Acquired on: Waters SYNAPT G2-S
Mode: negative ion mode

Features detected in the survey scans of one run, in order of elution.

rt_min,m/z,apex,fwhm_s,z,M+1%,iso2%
13.04,766.529,6.1e2,18,-,-,-
13.04,753.562,4.5e2,12,-,-,-
13.04,640.424,4.3e2,7,-,-,-
13.04,540.497,3.1e2,6,-,-,-
13.04,768.548,2.7e2,12,-,-,-
13.04,795.549,2.4e2,7,-,-,-
13.04,806.538,2.3e2,5,-,-,-
13.06,114.934,7.6e2,10,-,-,-
13.06,576.473,6.8e2,6,1,58,-
13.06,603.495,5.2e2,5,-,-,-
13.06,353.200,4.9e2,22,-,-,-
13.06,604.461,2.5e2,16,-,-,-
13.07,725.403,1.2e3,7,1,55,-
13.07,780.520,6.6e2,6,1,71,-
13.07,590.470,5.7e2,20,-,-,-
13.07,858.522,4.8e2,23,-,-,-
13.07,761.515,4.7e2,13,-,-,-
13.07,700.486,4.5e2,14,-,-,-
13.07,705.475,4.4e2,4,-,-,-
13.07,453.395,3.5e2,11,-,-,-
13.07,700.524,3.5e2,39,-,-,-
13.07,664.510,3.0e2,42,-,-,-
13.07,323.186,3.0e2,13,-,-,-
13.07,785.511,2.6e2,10,-,-,-
13.09,731.522,6.6e2,22,-,-,-
13.09,381.337,5.8e2,6,-,-,-
13.09,554.312,5.4e2,23,-,-,-
13.09,795.520,4.9e2,20,-,-,-
13.09,767.524,4.0e2,21,-,-,-
13.09,822.545,3.9e2,41,-,-,-
13.09,917.538,3.5e2,24,-,-,-
13.09,785.576,3.4e2,34,-,-,-
13.09,509.456,3.2e2,9,-,-,-
13.09,739.565,2.9e2,17,-,-,-
13.09,802.530,2.6e2,12,-,-,-
13.09,890.626,2.5e2,18,-,-,-
13.09,816.439,2.4e2,40,-,-,-
13.11,764.518,1.2e3,9,-,-,-
13.11,700.606,1.2e3,12,1,58,-
13.11,743.533,9.3e2,6,-,-,-
13.11,752.557,9.3e2,12,-,-,-
13.11,678.478,9.2e2,13,-,-,-
13.11,559.472,8.8e2,10,-,-,-
13.11,775.510,8.4e2,14,1,44,-
13.11,476.277,8.3e2,13,1,41,-
13.11,746.559,8.0e2,11,-,-,-
13.11,760.523,7.8e2,10,-,-,-
13.11,717.513,7.6e2,12,-,-,-
13.11,749.500,6.7e2,6,-,-,-
13.11,828.480,6.5e2,19,1,76,-
13.11,799.545,5.7e2,9,-,-,-
13.11,681.620,5.3e2,9,-,-,-
13.11,702.542,5.1e2,13,-,-,-
13.11,744.616,5.1e2,11,-,-,-
13.11,759.563,4.6e2,8,-,-,-
13.11,909.551,4.1e2,16,-,-,-
13.11,735.475,3.9e2,9,-,-,-
13.11,803.551,3.8e2,9,-,-,-
13.11,761.494,3.6e2,13,-,-,-
13.11,646.469,3.2e2,6,-,-,-
13.11,731.576,3.0e2,12,-,-,-
13.11,702.507,2.9e2,36,-,-,-
13.11,630.475,2.7e2,20,-,-,-
13.11,698.630,2.5e2,7,-,-,-
13.13,754.531,1.5e3,11,-,-,-
13.13,452.277,1.3e3,14,-,-,-
13.13,719.486,1.2e3,21,1,46,-
13.13,758.604,1.2e3,13,1,55,-
13.13,763.512,1.1e3,16,-,-,-
13.13,790.530,1.1e3,18,-,-,-
13.13,808.537,8.5e2,16,-,-,-
13.13,772.525,8.4e2,18,-,-,-
13.13,528.308,6.8e2,17,-,-,-
13.13,799.587,6.7e2,16,-,-,-
13.13,931.518,6.6e2,7,1,84,-
13.13,310.238,6.0e2,6,-,-,-
13.13,780.591,5.5e2,4,1,78,54
13.13,808.620,4.7e2,10,-,-,-
13.13,718.504,4.5e2,16,-,-,-
13.13,216.854,4.1e2,18,-,-,-
13.13,797.528,4.0e2,16,-,-,-
13.13,701.477,4.0e2,25,-,-,-
13.13,666.602,3.7e2,14,-,-,-
13.13,831.592,3.6e2,19,-,-,-
13.13,773.578,3.5e2,4,-,-,-
13.13,784.620,3.5e2,16,-,-,-
13.13,804.581,3.1e2,11,-,-,-
13.13,777.411,3.0e2,51,-,-,-
13.13,664.492,2.9e2,15,-,-,-
13.13,846.665,2.1e2,16,-,-,-
13.14,690.508,1.4e3,16,-,-,-
13.14,680.417,1.4e3,14,1,70,29
13.14,194.906,1.2e3,10,-,-,-
13.14,672.486,1.0e3,10,1,68,-
13.14,477.466,8.9e2,19,1,35,-
13.14,732.519,8.0e2,16,-,-,-
13.14,1066.956,7.7e2,13,-,-,-
13.14,324.254,7.6e2,7,-,-,-
13.14,802.570,6.8e2,9,-,-,-
13.14,577.392,6.3e2,14,-,-,-
13.14,817.499,6.2e2,21,-,-,-
13.14,735.511,6.2e2,15,-,-,-
13.14,1092.971,4.9e2,6,1,84,-
13.14,705.497,4.8e2,12,-,-,-
13.14,814.638,4.8e2,10,-,-,-
13.14,756.528,4.7e2,19,-,-,-
13.14,688.490,4.4e2,16,-,-,-
13.14,450.261,4.3e2,7,-,-,-
13.14,538.313,4.2e2,16,-,-,-
13.14,679.451,4.2e2,12,-,-,-
13.14,770.560,4.0e2,12,-,-,-
13.14,649.442,4.0e2,14,-,-,-
13.14,751.529,3.9e2,17,-,-,-
13.14,664.514,3.7e2,12,-,-,-
13.14,918.543,3.7e2,24,-,-,-
13.14,756.589,3.2e2,5,-,-,-
13.14,749.486,3.1e2,10,-,-,-
13.14,860.645,3.1e2,9,-,-,-
13.14,736.488,2.6e2,14,-,-,-
13.14,914.565,2.4e2,11,-,-,-
13.14,737.502,2.2e2,10,-,-,-
13.16,337.311,1.3e3,6,-,-,-
13.16,355.321,1.2e3,6,-,-,-
13.16,778.573,1.2e3,12,1,73,-
13.16,789.528,1.1e3,13,-,-,-
13.16,765.510,9.7e2,9,1,42,-
13.16,114.934,9.6e2,11,-,-,-
13.16,582.474,8.0e2,7,-,-,-
13.16,691.537,7.0e2,17,-,-,-
13.16,867.509,6.8e2,27,-,-,-
13.16,772.543,6.5e2,11,-,-,-
13.16,729.513,6.3e2,13,-,-,-
13.16,678.525,6.0e2,24,1,36,-
13.16,858.530,5.2e2,17,-,-,-
13.16,754.569,4.5e2,18,-,-,-
13.16,819.513,4.2e2,15,-,-,-
13.16,706.501,4.2e2,16,-,-,-
13.16,750.495,3.9e2,9,-,-,-
13.16,732.590,3.8e2,9,-,-,-
13.16,817.557,3.8e2,28,1,83,-
13.16,839.545,3.8e2,17,-,-,-
13.16,729.591,3.7e2,7,-,-,-
13.16,795.570,3.6e2,14,-,-,-
13.16,585.483,3.5e2,7,-,-,-
13.16,702.577,3.4e2,7,-,-,-
13.16,480.300,3.3e2,15,-,-,-
13.16,499.286,3.3e2,8,-,-,-
13.16,770.571,3.2e2,23,-,-,-
13.16,863.655,3.2e2,7,-,-,-
13.16,849.445,2.9e2,8,-,-,-
13.16,801.567,2.9e2,14,-,-,-
13.16,746.568,2.8e2,17,-,-,-
13.18,775.544,1.3e3,21,-,-,-
13.18,888.620,8.4e2,10,-,-,-
13.18,621.485,6.2e2,7,-,-,-
13.18,693.580,6.0e2,12,-,-,-
13.18,788.522,5.9e2,16,-,-,-
13.18,750.535,5.9e2,10,-,-,-
13.18,577.425,5.6e2,14,-,-,-
13.18,578.396,4.6e2,8,-,-,-
13.18,727.523,3.5e2,10,-,-,-
13.18,813.534,2.3e2,11,-,-,-
13.21,750.528,1.1e3,9,-,-,-
13.21,1066.986,8.6e2,6,-,-,-
13.21,393.373,8.4e2,7,-,-,-
13.21,809.541,6.3e2,6,-,-,-
13.21,760.552,5.2e2,10,-,-,-
13.21,777.553,4.9e2,20,-,-,-
13.21,493.299,4.6e2,8,-,-,-
13.21,779.536,3.9e2,9,-,-,-
13.21,783.511,3.4e2,9,-,-,-
13.21,365.379,3.4e2,7,-,-,-
13.21,674.482,2.9e2,13,-,-,-
13.21,726.509,2.9e2,9,-,-,-
13.21,743.485,2.7e2,8,-,-,-
13.21,715.585,2.4e2,8,-,-,-
13.21,947.513,2.3e2,8,-,-,-
13.22,755.529,9.6e2,21,-,-,-
13.22,714.548,7.7e2,10,-,-,-
13.22,814.477,6.4e2,11,1,55,-
13.22,777.540,6.4e2,7,-,-,-
13.22,160.936,5.5e2,21,-,-,-
13.22,431.389,5.0e2,9,-,-,-
13.22,769.553,3.5e2,10,-,-,-
13.22,279.232,3.2e2,29,-,-,-
13.22,84.939,2.5e2,7,-,-,-
13.24,457.332,4.4e2,4,-,-,-
13.24,838.553,3.7e2,7,-,-,-
13.26,691.495,4.4e2,10,-,-,-
13.26,848.511,3.8e2,9,-,-,-
13.26,780.591,3.6e2,7,-,-,-
13.26,827.494,3.1e2,8,-,-,-
13.27,723.487,7.6e2,22,-,-,-
13.27,749.531,7.5e2,11,-,-,-
13.27,766.561,3.1e2,9,-,-,-
13.27,800.459,2.8e2,7,-,-,-
13.29,493.461,4.9e2,7,-,-,-
13.29,651.496,2.3e2,8,-,-,-
13.31,453.395,3.4e2,8,-,-,-
13.31,686.470,3.4e2,6,-,-,-
